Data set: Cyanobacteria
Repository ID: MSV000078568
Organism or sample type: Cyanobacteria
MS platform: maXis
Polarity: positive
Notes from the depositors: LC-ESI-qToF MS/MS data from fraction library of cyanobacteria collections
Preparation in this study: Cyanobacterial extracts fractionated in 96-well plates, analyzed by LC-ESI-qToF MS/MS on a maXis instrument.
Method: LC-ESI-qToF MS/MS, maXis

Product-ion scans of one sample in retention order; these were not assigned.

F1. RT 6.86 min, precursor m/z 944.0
159.0 (I=5)
218.9 (I=5)
227.0 (I=17)
289.2 (I=5)
398.9 (I=5)
429.2 (I=5)
643.8 (I=6)
649.1 (I=5)
676.8 (I=5)
691.8 (I=5)
762.7 (I=7)
781.8 (I=5)
788.9 (I=6)
810.8 (I=6)
816.2 (I=6)
837.2 (I=5)
837.3 (I=6)
850.2 (I=5)
851.2 (I=6)
856.7 (I=6)
857.3 (I=5)
870.3 (I=6)
884.7 (I=5)
902.7 (I=5)
924.5 (I=7)
938.8 (I=6)
941.8 (I=5)
944.0 (I=100)

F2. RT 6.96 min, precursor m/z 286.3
49.1 (I=2)
52.0 (I=3)
135.3 (I=2)
140.1 (I=3)
155.2 (I=2)
161.0 (I=2)
167.1 (I=2)
181.4 (I=2)
189.0 (I=2)
220.9 (I=4)
223.4 (I=2)
226.2 (I=2)
238.5 (I=2)
239.2 (I=2)
248.5 (I=3)
251.6 (I=3)
252.6 (I=2)
266.3 (I=3)
268.3 (I=3)
269.3 (I=2)
282.3 (I=3)
284.3 (I=10)
284.4 (I=2)
284.7 (I=3)
286.2 (I=2)
286.2 (I=3)
286.3 (I=2)
286.3 (I=100)

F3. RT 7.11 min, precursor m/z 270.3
83.2 (I=9)
107.5 (I=7)
121.0 (I=7)
122.1 (I=8)
135.0 (I=8)
140.1 (I=10)
149.1 (I=8)
155.0 (I=6)
155.1 (I=6)
159.0 (I=8)
167.9 (I=9)
187.0 (I=7)
187.2 (I=8)
187.4 (I=9)
191.1 (I=9)
202.7 (I=7)
209.1 (I=7)
211.1 (I=10)
215.0 (I=10)
219.1 (I=9)
223.2 (I=8)
230.9 (I=9)
247.2 (I=8)
248.0 (I=9)
249.3 (I=7)
252.1 (I=10)
255.0 (I=8)
270.3 (I=100)

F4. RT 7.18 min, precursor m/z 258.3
95.1 (I=7)
126.1 (I=6)
135.1 (I=7)
136.8 (I=6)
137.1 (I=6)
149.1 (I=6)
160.3 (I=10)
163.2 (I=6)
181.0 (I=8)
189.0 (I=7)
191.1 (I=9)
210.1 (I=11)
210.7 (I=8)
214.1 (I=6)
217.1 (I=6)
235.0 (I=6)
235.6 (I=7)
238.0 (I=7)
239.7 (I=6)
241.0 (I=7)
241.2 (I=6)
241.3 (I=6)
255.0 (I=7)
256.0 (I=7)
256.2 (I=6)
256.3 (I=11)
256.3 (I=6)
258.3 (I=100)

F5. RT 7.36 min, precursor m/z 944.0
143.4 (I=8)
159.0 (I=9)
216.9 (I=7)
227.0 (I=19)
229.1 (I=7)
447.9 (I=6)
472.2 (I=6)
498.9 (I=7)
525.9 (I=7)
530.5 (I=7)
579.8 (I=6)
608.9 (I=7)
612.8 (I=6)
738.7 (I=8)
775.9 (I=7)
782.9 (I=7)
796.8 (I=7)
828.7 (I=10)
841.1 (I=10)
855.3 (I=8)
864.8 (I=6)
868.2 (I=6)
871.9 (I=6)
875.2 (I=7)
896.3 (I=7)
898.9 (I=7)
944.0 (I=100)
944.2 (I=9)

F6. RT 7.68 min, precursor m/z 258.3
47.8 (I=5)
95.5 (I=7)
102.1 (I=5)
130.8 (I=5)
158.9 (I=6)
159.0 (I=5)
161.8 (I=8)
163.0 (I=7)
166.0 (I=6)
167.1 (I=5)
172.0 (I=6)
188.1 (I=5)
194.0 (I=6)
203.2 (I=5)
215.1 (I=7)
218.9 (I=5)
224.2 (I=5)
232.9 (I=5)
234.9 (I=7)
237.9 (I=7)
251.1 (I=6)
256.1 (I=6)
256.2 (I=7)
256.3 (I=73)
256.3 (I=13)
258.0 (I=7)
258.2 (I=6)
258.3 (I=100)

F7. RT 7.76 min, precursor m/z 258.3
90.7 (I=5)
102.1 (I=5)
111.1 (I=5)
113.1 (I=6)
113.1 (I=5)
117.1 (I=5)
123.1 (I=7)
141.2 (I=5)
145.4 (I=6)
147.0 (I=5)
149.0 (I=5)
160.1 (I=5)
169.2 (I=6)
171.0 (I=5)
183.1 (I=6)
192.9 (I=6)
196.9 (I=8)
214.9 (I=6)
215.0 (I=6)
216.9 (I=9)
232.6 (I=6)
236.9 (I=5)
240.3 (I=6)
256.1 (I=5)
256.2 (I=6)
256.3 (I=43)
258.2 (I=6)
258.3 (I=100)

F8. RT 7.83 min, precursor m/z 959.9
158.9 (I=3)
159.0 (I=4)
227.0 (I=8)
242.9 (I=4)
288.9 (I=3)
362.9 (I=3)
425.0 (I=3)
465.2 (I=3)
524.7 (I=4)
597.8 (I=4)
608.0 (I=3)
635.2 (I=3)
650.2 (I=3)
687.8 (I=3)
731.0 (I=4)
811.2 (I=4)
824.3 (I=4)
826.8 (I=4)
833.7 (I=4)
848.6 (I=4)
869.6 (I=3)
881.7 (I=6)
888.8 (I=3)
911.8 (I=5)
914.9 (I=4)
923.5 (I=3)
943.1 (I=3)
960.0 (I=100)

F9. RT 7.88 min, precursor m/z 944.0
226.9 (I=33)
236.1 (I=7)
242.9 (I=6)
290.1 (I=7)
333.2 (I=7)
350.2 (I=8)
362.9 (I=8)
372.0 (I=7)
395.3 (I=6)
397.2 (I=7)
398.9 (I=7)
435.2 (I=8)
446.9 (I=7)
464.8 (I=8)
652.8 (I=9)
676.8 (I=9)
715.7 (I=7)
815.8 (I=7)
818.8 (I=8)
847.2 (I=7)
858.0 (I=8)
875.3 (I=6)
876.3 (I=8)
885.9 (I=8)
899.7 (I=8)
909.7 (I=7)
930.6 (I=7)
944.0 (I=100)

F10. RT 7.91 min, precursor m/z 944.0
163.3 (I=7)
216.9 (I=6)
225.7 (I=6)
226.9 (I=7)
330.9 (I=7)
378.9 (I=7)
412.9 (I=6)
506.8 (I=7)
534.9 (I=8)
536.9 (I=9)
648.9 (I=7)
721.7 (I=7)
752.8 (I=6)
828.7 (I=6)
832.8 (I=6)
847.7 (I=8)
863.3 (I=8)
865.3 (I=9)
869.1 (I=6)
893.4 (I=8)
894.7 (I=6)
900.9 (I=9)
916.7 (I=7)
927.0 (I=7)
933.3 (I=6)
941.6 (I=6)
943.7 (I=7)
944.0 (I=100)

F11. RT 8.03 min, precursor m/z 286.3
58.7 (I=2)
74.1 (I=2)
79.8 (I=2)
116.1 (I=2)
124.7 (I=2)
131.1 (I=2)
144.1 (I=3)
169.4 (I=2)
183.8 (I=2)
184.2 (I=2)
197.0 (I=2)
209.2 (I=2)
215.6 (I=2)
220.9 (I=4)
222.9 (I=2)
233.8 (I=3)
237.1 (I=2)
245.1 (I=2)
245.6 (I=3)
250.1 (I=3)
253.2 (I=2)
263.7 (I=2)
278.1 (I=2)
284.3 (I=10)
284.3 (I=4)
286.1 (I=3)
286.1 (I=3)
286.3 (I=100)

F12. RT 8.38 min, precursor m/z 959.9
59.5 (I=5)
117.5 (I=3)
135.1 (I=4)
227.0 (I=18)
242.9 (I=7)
288.9 (I=4)
293.1 (I=4)
294.9 (I=4)
304.5 (I=5)
341.2 (I=4)
424.9 (I=6)
430.9 (I=4)
435.0 (I=5)
549.6 (I=4)
553.2 (I=4)
557.9 (I=5)
825.7 (I=4)
835.8 (I=4)
846.3 (I=5)
865.7 (I=4)
871.8 (I=5)
880.7 (I=4)
894.3 (I=5)
899.8 (I=4)
910.8 (I=4)
918.7 (I=4)
959.8 (I=4)
960.0 (I=100)

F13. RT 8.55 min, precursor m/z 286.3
57.5 (I=3)
85.3 (I=3)
89.0 (I=3)
101.0 (I=3)
112.5 (I=3)
125.8 (I=4)
144.1 (I=3)
149.4 (I=4)
190.4 (I=3)
191.2 (I=5)
209.2 (I=4)
218.1 (I=3)
220.9 (I=4)
237.2 (I=3)
238.9 (I=3)
243.0 (I=4)
243.1 (I=3)
243.2 (I=4)
251.1 (I=3)
252.1 (I=5)
260.6 (I=3)
268.3 (I=3)
269.2 (I=4)
284.3 (I=11)
284.3 (I=4)
286.3 (I=100)
286.6 (I=3)
286.7 (I=3)

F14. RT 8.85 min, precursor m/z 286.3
93.0 (I=3)
101.0 (I=4)
111.2 (I=3)
112.9 (I=3)
116.1 (I=5)
122.1 (I=3)
127.2 (I=5)
127.5 (I=4)
172.1 (I=3)
187.9 (I=3)
189.4 (I=3)
194.6 (I=4)
215.4 (I=3)
219.0 (I=4)
219.1 (I=3)
220.9 (I=6)
227.8 (I=3)
234.8 (I=4)
241.7 (I=4)
259.1 (I=3)
263.6 (I=3)
269.3 (I=4)
279.9 (I=3)
282.3 (I=4)
284.3 (I=73)
285.9 (I=4)
286.2 (I=3)
286.3 (I=100)

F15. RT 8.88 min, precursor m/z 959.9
136.7 (I=4)
227.0 (I=22)
242.9 (I=5)
289.9 (I=4)
402.8 (I=5)
430.3 (I=4)
441.3 (I=5)
534.9 (I=4)
553.3 (I=6)
566.9 (I=6)
620.1 (I=6)
623.3 (I=4)
654.2 (I=4)
688.2 (I=5)
688.8 (I=4)
688.8 (I=4)
702.9 (I=4)
782.8 (I=4)
789.8 (I=5)
821.8 (I=4)
829.2 (I=4)
832.4 (I=4)
839.0 (I=4)
849.7 (I=5)
891.3 (I=4)
925.9 (I=4)
951.3 (I=4)
960.0 (I=100)

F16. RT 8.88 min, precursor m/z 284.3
108.1 (I=4)
144.5 (I=5)
152.2 (I=5)
161.7 (I=5)
183.0 (I=5)
192.1 (I=5)
240.2 (I=6)
247.2 (I=5)
251.2 (I=5)
263.5 (I=5)
263.9 (I=6)
284.3 (I=100)

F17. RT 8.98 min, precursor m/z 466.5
108.0 (I=2)
141.0 (I=3)
159.6 (I=2)
160.5 (I=2)
226.9 (I=5)
239.1 (I=2)
240.3 (I=3)
245.3 (I=3)
262.6 (I=2)
271.6 (I=2)
292.5 (I=2)
310.8 (I=3)
330.9 (I=4)
331.5 (I=3)
351.8 (I=3)
353.3 (I=2)
389.2 (I=2)
399.2 (I=2)
437.3 (I=3)
443.1 (I=2)
450.5 (I=3)
462.8 (I=2)
464.3 (I=3)
464.7 (I=3)
466.3 (I=5)
466.4 (I=3)
466.5 (I=100)
466.8 (I=4)

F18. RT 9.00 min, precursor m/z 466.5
127.5 (I=4)
133.1 (I=3)
142.0 (I=3)
159.0 (I=3)
214.3 (I=3)
227.0 (I=3)
242.3 (I=4)
313.2 (I=3)
319.7 (I=3)
331.9 (I=3)
332.8 (I=3)
355.2 (I=3)
375.6 (I=3)
375.9 (I=3)
388.9 (I=3)
397.2 (I=3)
413.9 (I=3)
421.8 (I=3)
425.8 (I=3)
430.1 (I=3)
431.7 (I=3)
435.6 (I=3)
463.0 (I=3)
463.3 (I=3)
464.2 (I=5)
466.3 (I=6)
466.5 (I=100)
466.8 (I=7)

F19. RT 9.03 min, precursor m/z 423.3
145.1 (I=5)
197.7 (I=4)
208.3 (I=4)
220.9 (I=12)
227.0 (I=7)
240.1 (I=5)
243.9 (I=4)
286.0 (I=5)
288.9 (I=12)
314.2 (I=5)
314.8 (I=4)
331.2 (I=4)
349.1 (I=4)
355.7 (I=4)
357.1 (I=7)
378.2 (I=5)
384.1 (I=7)
394.3 (I=4)
402.0 (I=5)
406.2 (I=4)
420.9 (I=4)
421.2 (I=6)
421.3 (I=4)
421.4 (I=4)
423.1 (I=4)
423.3 (I=5)
423.3 (I=100)
423.4 (I=4)

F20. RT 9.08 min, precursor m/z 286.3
91.0 (I=4)
99.7 (I=3)
111.1 (I=3)
112.1 (I=3)
133.7 (I=3)
203.1 (I=4)
211.5 (I=3)
212.6 (I=4)
215.3 (I=3)
218.1 (I=3)
219.1 (I=3)
220.9 (I=4)
220.9 (I=7)
225.5 (I=3)
231.2 (I=4)
235.0 (I=4)
242.5 (I=4)
245.9 (I=3)
266.3 (I=4)
267.2 (I=3)
268.3 (I=3)
272.4 (I=5)
282.1 (I=3)
284.1 (I=4)
284.3 (I=17)
284.3 (I=4)
284.4 (I=3)
286.3 (I=100)

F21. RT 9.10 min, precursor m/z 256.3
53.6 (I=2)
67.5 (I=2)
75.7 (I=2)
79.4 (I=2)
97.1 (I=2)
105.8 (I=2)
113.1 (I=2)
124.7 (I=2)
128.1 (I=2)
131.4 (I=2)
133.9 (I=2)
139.1 (I=2)
160.6 (I=2)
170.7 (I=2)
178.2 (I=2)
190.0 (I=2)
193.8 (I=2)
197.0 (I=2)
211.2 (I=2)
216.1 (I=2)
221.6 (I=2)
224.2 (I=2)
233.0 (I=2)
238.3 (I=3)
243.0 (I=2)
252.7 (I=2)
256.1 (I=2)
256.3 (I=100)

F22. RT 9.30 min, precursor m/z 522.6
119.6 (I=6)
173.2 (I=7)
216.9 (I=8)
252.9 (I=10)
270.3 (I=8)
272.2 (I=7)
320.9 (I=15)
387.8 (I=6)
389.2 (I=7)
400.9 (I=6)
413.3 (I=6)
415.8 (I=6)
416.8 (I=8)
425.9 (I=6)
475.9 (I=8)
479.3 (I=6)
480.3 (I=8)
490.0 (I=6)
498.5 (I=7)
499.0 (I=9)
500.0 (I=9)
503.7 (I=7)
507.5 (I=15)
520.6 (I=10)
520.7 (I=8)
520.8 (I=6)
520.8 (I=9)
522.6 (I=100)

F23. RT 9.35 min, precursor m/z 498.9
107.1 (I=10)
123.1 (I=9)
140.1 (I=9)
159.0 (I=14)
180.5 (I=9)
227.0 (I=100)
228.0 (I=8)
235.2 (I=14)
241.0 (I=9)
242.9 (I=8)
292.9 (I=12)
294.9 (I=10)
309.2 (I=8)
362.9 (I=18)
386.2 (I=9)
430.9 (I=8)
448.8 (I=8)
452.5 (I=8)
466.8 (I=11)
467.3 (I=8)
474.0 (I=9)
484.8 (I=8)
495.3 (I=12)
495.8 (I=9)
496.6 (I=15)
497.3 (I=10)
497.3 (I=9)
499.3 (I=10)

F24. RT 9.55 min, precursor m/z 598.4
96.1 (I=6)
128.2 (I=5)
185.1 (I=6)
190.1 (I=5)
201.1 (I=5)
216.1 (I=5)
226.9 (I=8)
262.9 (I=6)
298.7 (I=6)
336.7 (I=6)
350.3 (I=5)
430.9 (I=13)
431.1 (I=5)
464.8 (I=5)
473.8 (I=5)
513.3 (I=6)
527.2 (I=6)
532.3 (I=5)
565.9 (I=6)
566.9 (I=6)
587.9 (I=7)
588.4 (I=5)
595.9 (I=8)
596.1 (I=7)
596.4 (I=6)
596.6 (I=6)
598.4 (I=100)
598.6 (I=6)

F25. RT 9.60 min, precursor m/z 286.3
97.5 (I=3)
127.1 (I=4)
139.1 (I=3)
144.2 (I=4)
156.2 (I=3)
184.9 (I=4)
185.5 (I=3)
190.0 (I=4)
199.1 (I=4)
208.3 (I=3)
215.1 (I=3)
220.9 (I=13)
224.3 (I=3)
233.9 (I=5)
242.1 (I=3)
245.9 (I=3)
246.9 (I=3)
249.5 (I=4)
254.6 (I=3)
268.3 (I=5)
269.3 (I=3)
272.7 (I=4)
284.3 (I=4)
284.3 (I=3)
286.1 (I=2)
286.3 (I=100)

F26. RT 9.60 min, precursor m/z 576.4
144.1 (I=8)
159.0 (I=7)
202.1 (I=9)
208.1 (I=7)
227.0 (I=8)
240.0 (I=6)
254.1 (I=6)
336.9 (I=7)
351.1 (I=6)
367.9 (I=6)
401.2 (I=6)
439.8 (I=8)
440.2 (I=6)
468.0 (I=6)
519.5 (I=5)
535.3 (I=5)
550.4 (I=7)
551.1 (I=6)
573.4 (I=8)
573.4 (I=6)
573.9 (I=14)
574.4 (I=7)
574.4 (I=8)
576.2 (I=7)
576.4 (I=100)
576.6 (I=7)

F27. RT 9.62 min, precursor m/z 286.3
53.3 (I=3)
66.7 (I=4)
77.4 (I=4)
83.0 (I=3)
97.1 (I=3)
127.2 (I=4)
140.3 (I=4)
141.0 (I=3)
187.7 (I=4)
191.6 (I=3)
193.0 (I=4)
204.3 (I=3)
216.9 (I=6)
220.3 (I=3)
220.9 (I=4)
226.2 (I=3)
244.0 (I=4)
249.2 (I=3)
261.9 (I=7)
267.2 (I=4)
268.1 (I=4)
269.1 (I=3)
279.9 (I=3)
284.3 (I=11)
284.3 (I=11)
286.2 (I=3)
286.3 (I=5)
286.3 (I=100)

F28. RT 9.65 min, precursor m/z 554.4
159.0 (I=4)
185.6 (I=3)
226.9 (I=7)
231.2 (I=5)
235.1 (I=4)
258.7 (I=3)
298.0 (I=4)
331.2 (I=4)
342.3 (I=3)
380.7 (I=4)
399.3 (I=4)
420.9 (I=6)
454.5 (I=3)
510.0 (I=4)
517.4 (I=4)
528.5 (I=5)
529.0 (I=3)
538.0 (I=4)
541.0 (I=3)
543.4 (I=6)
551.9 (I=4)
551.9 (I=10)
552.4 (I=7)
552.5 (I=3)
552.7 (I=3)
554.4 (I=100)
554.6 (I=3)
554.7 (I=4)

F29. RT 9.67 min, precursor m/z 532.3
113.1 (I=5)
118.1 (I=5)
144.1 (I=8)
159.0 (I=6)
177.1 (I=5)
227.0 (I=24)
230.9 (I=5)
262.9 (I=7)
270.3 (I=5)
271.0 (I=5)
273.9 (I=5)
296.9 (I=5)
303.2 (I=5)
395.2 (I=5)
414.8 (I=5)
425.4 (I=6)
497.2 (I=5)
498.9 (I=5)
509.3 (I=7)
521.4 (I=6)
529.3 (I=5)
529.3 (I=9)
529.5 (I=7)
529.9 (I=8)
530.4 (I=5)
530.5 (I=9)
532.4 (I=100)
532.5 (I=5)

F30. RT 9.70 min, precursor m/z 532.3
101.1 (I=3)
111.1 (I=3)
173.2 (I=3)
175.1 (I=5)
227.0 (I=9)
227.0 (I=4)
243.2 (I=3)
254.1 (I=4)
265.1 (I=3)
330.3 (I=3)
397.1 (I=3)
402.3 (I=4)
410.2 (I=3)
430.9 (I=3)
469.0 (I=3)
481.3 (I=4)
496.3 (I=3)
496.8 (I=4)
518.5 (I=4)
521.8 (I=4)
523.4 (I=3)
529.4 (I=8)
529.9 (I=5)
530.3 (I=4)
530.4 (I=7)
532.4 (I=100)
532.5 (I=4)
532.7 (I=3)

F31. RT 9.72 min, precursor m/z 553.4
173.2 (I=5)
188.1 (I=6)
214.7 (I=6)
227.0 (I=8)
243.2 (I=5)
395.2 (I=5)
400.7 (I=4)
424.4 (I=5)
430.9 (I=5)
433.4 (I=5)
443.2 (I=4)
488.3 (I=4)
510.0 (I=5)
515.8 (I=5)
527.1 (I=4)
528.0 (I=10)
528.5 (I=5)
530.3 (I=5)
530.7 (I=5)
535.9 (I=5)
537.0 (I=10)
537.5 (I=5)
547.4 (I=5)
550.9 (I=4)
551.4 (I=7)
551.6 (I=6)
553.0 (I=5)
553.4 (I=100)

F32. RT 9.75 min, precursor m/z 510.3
144.1 (I=5)
155.1 (I=4)
188.1 (I=4)
199.1 (I=4)
226.9 (I=6)
240.2 (I=4)
306.9 (I=8)
329.2 (I=6)
341.3 (I=4)
354.8 (I=4)
374.9 (I=6)
405.1 (I=4)
439.2 (I=4)
473.8 (I=4)
476.3 (I=4)
482.3 (I=4)
486.2 (I=4)
499.3 (I=8)
499.8 (I=6)
506.5 (I=4)
507.3 (I=4)
507.8 (I=4)
507.9 (I=6)
508.3 (I=4)
508.6 (I=6)
510.3 (I=5)
510.3 (I=100)
510.6 (I=6)

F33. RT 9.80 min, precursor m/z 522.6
144.6 (I=12)
184.9 (I=12)
216.9 (I=8)
220.9 (I=9)
227.0 (I=9)
233.6 (I=12)
237.8 (I=10)
270.3 (I=9)
273.1 (I=9)
275.2 (I=8)
306.0 (I=8)
320.9 (I=8)
332.2 (I=11)
334.2 (I=7)
338.8 (I=10)
341.8 (I=11)
381.3 (I=9)
387.2 (I=10)
395.2 (I=10)
405.9 (I=8)
432.8 (I=8)
479.2 (I=9)
481.2 (I=8)
488.8 (I=8)
501.4 (I=8)
507.3 (I=9)
520.5 (I=7)
522.6 (I=100)

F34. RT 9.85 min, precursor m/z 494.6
56.7 (I=9)
125.5 (I=9)
143.7 (I=7)
159.0 (I=14)
184.0 (I=7)
203.9 (I=9)
227.0 (I=80)
285.1 (I=7)
288.9 (I=11)
292.5 (I=7)
294.9 (I=8)
314.8 (I=7)
356.9 (I=9)
362.9 (I=12)
382.8 (I=7)
408.9 (I=8)
427.3 (I=7)
447.8 (I=8)
448.8 (I=9)
453.8 (I=7)
460.3 (I=7)
465.8 (I=13)
466.4 (I=7)
471.8 (I=7)
473.8 (I=7)
490.8 (I=7)
492.5 (I=11)
494.6 (I=100)

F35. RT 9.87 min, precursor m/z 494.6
103.0 (I=7)
144.1 (I=9)
159.0 (I=8)
219.2 (I=10)
227.0 (I=26)
254.3 (I=7)
288.9 (I=7)
294.9 (I=10)
295.0 (I=6)
298.2 (I=6)
307.2 (I=6)
310.8 (I=7)
321.9 (I=6)
338.4 (I=8)
362.9 (I=8)
376.8 (I=6)
419.8 (I=8)
421.2 (I=9)
430.3 (I=7)
439.2 (I=7)
446.8 (I=8)
457.0 (I=8)
457.5 (I=7)
465.3 (I=7)
479.0 (I=7)
487.8 (I=7)
492.5 (I=12)
494.6 (I=100)

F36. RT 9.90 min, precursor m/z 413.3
134.1 (I=6)
135.0 (I=6)
194.0 (I=6)
222.1 (I=6)
230.9 (I=6)
231.1 (I=5)
253.2 (I=7)
277.4 (I=7)
284.8 (I=7)
297.3 (I=5)
344.2 (I=5)
347.2 (I=6)
354.8 (I=6)
361.1 (I=6)
370.2 (I=9)
370.8 (I=6)
371.2 (I=14)
372.1 (I=8)
385.2 (I=7)
389.2 (I=7)
396.3 (I=6)
410.5 (I=90)
411.3 (I=10)
411.3 (I=8)
411.5 (I=29)
413.2 (I=7)
413.3 (I=100)
413.3 (I=7)

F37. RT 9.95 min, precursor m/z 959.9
77.5 (I=7)
115.1 (I=7)
207.5 (I=7)
227.0 (I=36)
229.0 (I=9)
284.1 (I=8)
294.9 (I=7)
407.0 (I=7)
443.9 (I=8)
445.3 (I=7)
468.9 (I=7)
605.3 (I=7)
608.9 (I=7)
651.9 (I=7)
687.1 (I=7)
743.8 (I=8)
758.8 (I=8)
791.8 (I=7)
827.8 (I=7)
867.8 (I=8)
881.7 (I=7)
882.3 (I=8)
886.8 (I=7)
895.8 (I=8)
928.3 (I=8)
958.0 (I=7)
959.7 (I=9)
960.0 (I=100)

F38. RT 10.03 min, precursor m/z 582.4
108.1 (I=13)
133.1 (I=9)
166.1 (I=11)
201.0 (I=10)
219.2 (I=10)
226.9 (I=19)
242.9 (I=10)
243.0 (I=8)
291.2 (I=10)
356.8 (I=9)
363.1 (I=7)
375.8 (I=10)
446.9 (I=12)
447.9 (I=10)
481.5 (I=11)
496.3 (I=8)
543.4 (I=8)
572.1 (I=9)
582.4 (I=100)
582.6 (I=6)
582.7 (I=7)

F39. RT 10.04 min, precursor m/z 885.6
133.9 (I=10)
159.0 (I=17)
174.1 (I=8)
227.0 (I=14)
262.9 (I=8)
301.1 (I=8)
308.9 (I=8)
320.9 (I=7)
362.9 (I=8)
410.5 (I=13)
411.3 (I=14)
411.5 (I=12)
413.3 (I=33)
414.3 (I=12)
414.3 (I=12)
414.8 (I=9)
465.2 (I=8)
494.5 (I=9)
495.3 (I=100)
495.6 (I=9)
496.2 (I=8)
496.3 (I=45)
497.3 (I=19)
510.9 (I=10)
513.3 (I=8)
746.9 (I=9)
752.8 (I=8)
885.6 (I=11)

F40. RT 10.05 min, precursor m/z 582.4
64.1 (I=6)
75.3 (I=7)
159.0 (I=8)
226.9 (I=6)
272.7 (I=8)
273.2 (I=7)
341.2 (I=7)
357.1 (I=8)
378.0 (I=7)
378.9 (I=7)
388.9 (I=6)
408.8 (I=6)
417.0 (I=7)
419.8 (I=7)
445.9 (I=8)
446.9 (I=5)
483.0 (I=6)
492.6 (I=6)
529.1 (I=6)
547.3 (I=8)
547.8 (I=7)
570.4 (I=7)
580.4 (I=6)
580.5 (I=6)
580.7 (I=6)
582.4 (I=100)
582.6 (I=6)

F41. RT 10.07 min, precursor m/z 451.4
124.1 (I=5)
130.9 (I=4)
138.0 (I=4)
185.6 (I=4)
227.0 (I=7)
227.1 (I=3)
243.9 (I=7)
250.9 (I=4)
259.0 (I=4)
267.1 (I=4)
278.4 (I=3)
279.6 (I=5)
288.9 (I=4)
308.6 (I=5)
314.9 (I=3)
322.2 (I=4)
352.9 (I=4)
371.4 (I=4)
385.2 (I=5)
391.4 (I=3)
413.3 (I=14)
414.2 (I=4)
435.4 (I=4)
449.3 (I=7)
451.2 (I=4)
451.3 (I=4)
451.4 (I=100)
451.4 (I=6)

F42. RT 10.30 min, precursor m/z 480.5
160.0 (I=6)
184.0 (I=7)
227.0 (I=6)
230.2 (I=7)
254.3 (I=6)
256.3 (I=7)
270.3 (I=6)
280.9 (I=6)
298.2 (I=7)
385.2 (I=7)
393.5 (I=6)
441.3 (I=7)
480.4 (I=4)
480.6 (I=100)

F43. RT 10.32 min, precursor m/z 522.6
78.3 (I=3)
127.2 (I=4)
184.9 (I=8)
202.9 (I=5)
263.2 (I=4)
270.3 (I=4)
271.3 (I=4)
297.0 (I=3)
306.9 (I=4)
314.4 (I=4)
321.9 (I=3)
322.3 (I=4)
385.2 (I=5)
388.8 (I=5)
389.8 (I=4)
404.9 (I=4)
410.9 (I=4)
426.3 (I=5)
430.8 (I=4)
456.9 (I=3)
457.9 (I=4)
475.4 (I=4)
481.3 (I=4)
485.4 (I=4)
498.9 (I=3)
519.4 (I=4)
519.4 (I=4)
522.6 (I=100)

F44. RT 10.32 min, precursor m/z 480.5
133.9 (I=5)
226.9 (I=5)
242.3 (I=7)
255.3 (I=6)
282.3 (I=5)
338.2 (I=5)
340.9 (I=7)
347.1 (I=6)
351.7 (I=7)
385.2 (I=5)
394.4 (I=6)
408.6 (I=6)
413.3 (I=6)
414.2 (I=5)
417.0 (I=6)
439.3 (I=7)
441.3 (I=5)
442.3 (I=5)
445.8 (I=8)
447.1 (I=6)
450.8 (I=6)
464.5 (I=5)
478.5 (I=5)
480.5 (I=100)

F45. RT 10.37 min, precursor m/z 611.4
115.1 (I=8)
130.0 (I=2)
159.0 (I=3)
200.9 (I=3)
220.9 (I=2)
227.0 (I=9)
243.7 (I=3)
244.7 (I=3)
264.3 (I=3)
283.3 (I=3)
312.0 (I=2)
368.2 (I=3)
430.9 (I=2)
576.4 (I=4)
576.9 (I=2)
600.4 (I=3)
603.3 (I=2)
603.6 (I=2)
608.6 (I=3)
608.7 (I=3)
608.9 (I=3)
609.3 (I=3)
609.6 (I=2)
609.7 (I=2)
611.3 (I=4)
611.4 (I=100)
611.6 (I=2)
611.7 (I=3)

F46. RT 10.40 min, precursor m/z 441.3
227.0 (I=7)
241.1 (I=7)
260.9 (I=6)
306.9 (I=5)
316.2 (I=7)
367.5 (I=5)
371.2 (I=12)
371.8 (I=6)
372.2 (I=5)
373.2 (I=6)
374.0 (I=6)
390.5 (I=6)
393.9 (I=6)
439.2 (I=7)
439.3 (I=11)
439.3 (I=6)
439.5 (I=6)
439.8 (I=7)
441.3 (I=100)

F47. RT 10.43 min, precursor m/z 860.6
159.0 (I=7)
163.4 (I=10)
225.2 (I=7)
226.9 (I=13)
243.9 (I=10)
315.2 (I=13)
316.2 (I=8)
317.9 (I=8)
318.9 (I=8)
320.9 (I=10)
352.8 (I=7)
353.9 (I=7)
372.1 (I=7)
376.1 (I=8)
388.9 (I=8)
403.2 (I=8)
424.9 (I=8)
430.9 (I=9)
440.3 (I=8)
441.3 (I=100)
442.3 (I=41)
443.3 (I=25)
466.5 (I=7)
522.6 (I=7)
592.9 (I=8)
656.9 (I=7)
728.8 (I=8)
793.6 (I=9)

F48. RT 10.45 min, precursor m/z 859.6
78.6 (I=5)
159.0 (I=4)
185.1 (I=6)
227.0 (I=17)
242.9 (I=4)
264.9 (I=4)
312.9 (I=5)
316.2 (I=9)
320.9 (I=6)
362.9 (I=5)
388.8 (I=4)
389.3 (I=4)
430.9 (I=5)
439.3 (I=5)
440.3 (I=7)
441.3 (I=100)
441.4 (I=5)
442.3 (I=42)
443.2 (I=4)
443.3 (I=14)
522.6 (I=7)
593.8 (I=4)
602.8 (I=4)
606.8 (I=5)
620.8 (I=5)
750.2 (I=5)
783.8 (I=4)
859.6 (I=13)

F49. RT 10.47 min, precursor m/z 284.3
46.9 (I=6)
113.4 (I=7)
117.0 (I=9)
145.1 (I=9)
150.2 (I=8)
183.0 (I=7)
219.1 (I=8)
224.2 (I=9)
230.9 (I=7)
234.5 (I=7)
243.1 (I=6)
252.1 (I=7)
253.2 (I=10)
261.8 (I=6)
268.3 (I=7)
284.3 (I=100)

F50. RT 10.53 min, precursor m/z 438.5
146.9 (I=11)
151.0 (I=12)
159.0 (I=17)
160.3 (I=19)
184.2 (I=12)
189.0 (I=14)
207.7 (I=11)
221.5 (I=12)
228.0 (I=15)
228.3 (I=17)
232.9 (I=15)
242.3 (I=17)
254.3 (I=13)
314.1 (I=12)
315.2 (I=13)
316.2 (I=13)
318.8 (I=15)
346.8 (I=13)
371.2 (I=25)
373.2 (I=13)
377.1 (I=19)
400.8 (I=12)
406.2 (I=17)
438.2 (I=10)
438.2 (I=13)
438.5 (I=100)

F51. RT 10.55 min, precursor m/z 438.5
98.7 (I=8)
104.0 (I=7)
153.1 (I=7)
248.7 (I=7)
257.2 (I=6)
275.8 (I=8)
307.5 (I=8)
309.7 (I=7)
315.2 (I=6)
316.2 (I=8)
330.9 (I=8)
356.1 (I=7)
369.8 (I=6)
370.1 (I=7)
371.2 (I=14)
372.2 (I=6)
386.4 (I=7)
412.3 (I=6)
419.0 (I=9)
432.1 (I=7)
432.6 (I=6)
436.2 (I=8)
436.5 (I=7)
438.5 (I=100)
